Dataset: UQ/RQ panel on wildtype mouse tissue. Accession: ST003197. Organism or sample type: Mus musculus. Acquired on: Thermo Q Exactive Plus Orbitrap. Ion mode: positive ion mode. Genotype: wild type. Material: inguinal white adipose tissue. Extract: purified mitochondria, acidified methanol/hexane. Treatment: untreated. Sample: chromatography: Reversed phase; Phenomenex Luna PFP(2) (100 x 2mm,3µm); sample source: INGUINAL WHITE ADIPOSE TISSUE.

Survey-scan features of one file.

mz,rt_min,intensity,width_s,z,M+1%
781.2,5.98,2.0e4,8,-,-
789.6,5.98,1.4e4,10,-,-
602.5,5.99,2.0e4,7,-,-
772.6,5.99,1.5e4,9,-,-
672.5,6.00,3.8e4,14,-,-
743.4,6.00,1.5e4,9,-,-
933.7,6.01,7.4e4,12,1,60
950.8,6.01,3.6e4,4,-,-
610.2,6.01,2.5e4,4,-,-
780.2,6.01,2.2e4,8,-,-
700.5,6.01,1.9e4,5,-,-
916.8,6.03,3.6e4,3,-,-
716.6,6.03,2.9e4,13,-,-
687.5,6.03,1.4e4,20,-,-
681.5,6.04,7.9e4,26,-,-
604.5,6.04,3.9e4,12,1,62
613.6,6.04,2.9e4,6,-,-
836.7,6.04,2.1e4,7,-,-
731.5,6.04,2.0e4,18,-,-
628.5,6.05,4.0e4,10,-,-
952.8,6.05,3.1e4,17,-,-
631.6,6.05,2.7e4,6,-,-
601.5,6.05,2.7e4,7,-,-
862.8,6.05,2.6e4,7,-,-
738.5,6.05,1.9e4,25,-,-
848.8,6.05,1.6e4,9,-,-
908.8,6.06,3.6e4,5,-,-
934.8,6.06,2.1e4,14,-,-
965.7,6.06,1.6e4,13,-,-
834.8,6.07,1.6e4,12,-,-
916.8,6.08,3.7e4,12,-,-
846.8,6.08,2.8e4,4,-,-
700.6,6.08,1.7e4,9,-,-
744.6,6.08,1.5e4,16,-,-
920.8,6.09,8.2e4,8,-,-
918.8,6.09,6.8e4,4,1,66
951.8,6.09,5.1e4,17,-,-
894.8,6.09,4.5e4,9,-,-
644.5,6.09,4.2e4,10,-,-
985.7,6.09,3.9e4,15,1,76
946.9,6.09,3.8e4,5,1,53
668.6,6.09,3.0e4,4,-,-
619.5,6.09,1.6e4,10,-,-
640.6,6.10,7.2e4,3,1,44
656.5,6.10,1.7e4,20,-,-
892.8,6.11,9.7e4,7,1,50
859.8,6.11,6.3e4,2,-,-
612.6,6.11,5.5e4,12,-,-
771.6,6.11,4.1e4,7,1,60
832.7,6.11,3.9e4,3,-,-
974.8,6.11,3.6e4,7,1,80
775.6,6.11,1.9e4,4,-,-
714.6,6.12,3.2e4,10,1,50
720.7,6.12,1.9e4,6,1,61
995.7,6.12,1.8e4,6,1,76
654.6,6.12,1.5e4,4,-,-
725.7,6.12,1.4e4,7,-,-
979.8,6.13,3.6e4,7,1,68
703.5,6.13,1.5e4,11,-,-
623.5,6.13,1.4e4,6,-,-
846.7,6.15,1.7e4,4,1,57
932.7,6.15,1.5e4,10,-,-
832.7,6.16,8.8e4,5,1,67
880.7,6.16,7.3e4,8,1,55
837.7,6.16,6.5e4,6,1,53
853.7,6.16,5.7e4,7,1,59
626.6,6.16,2.1e4,4,1,46
720.7,6.16,1.8e4,3,-,-
702.4,6.17,7.5e4,15,-,-
906.7,6.17,6.5e4,8,-,-
611.6,6.17,2.3e4,2,-,-
654.6,6.17,2.3e4,3,-,-
694.6,6.17,1.9e4,4,1,31
623.5,6.17,1.7e4,11,1,59
638.6,6.19,3.2e4,4,-,-
806.7,6.19,3.0e4,6,1,57
811.7,6.19,2.1e4,7,1,45
828.7,6.19,1.4e4,7,1,73
636.6,6.20,2.9e4,6,-,-
610.6,6.21,7.3e4,4,-,-
628.5,6.21,4.1e4,6,-,-
610.2,6.21,2.6e4,8,-,-
632.6,6.21,2.1e4,7,-,-
631.6,6.21,2.0e4,8,-,-
626.6,6.22,3.0e4,3,1,35
848.8,6.22,1.9e4,8,-,-
613.5,6.22,1.8e4,2,-,-
932.8,6.22,1.6e4,10,-,-
697.6,6.22,1.5e4,4,-,-
720.7,6.22,1.4e4,6,-,-
728.6,6.22,1.3e4,5,-,-
851.7,6.23,4.4e4,2,-,-
604.5,6.23,3.4e4,12,-,-
742.6,6.23,2.0e4,12,-,-
760.7,6.23,1.8e4,3,-,-
976.8,6.23,1.8e4,20,1,72
804.7,6.23,1.4e4,31,-,-
638.6,6.24,5.3e4,3,-,-
771.6,6.24,1.8e4,4,-,-
682.6,6.24,1.6e4,19,-,-
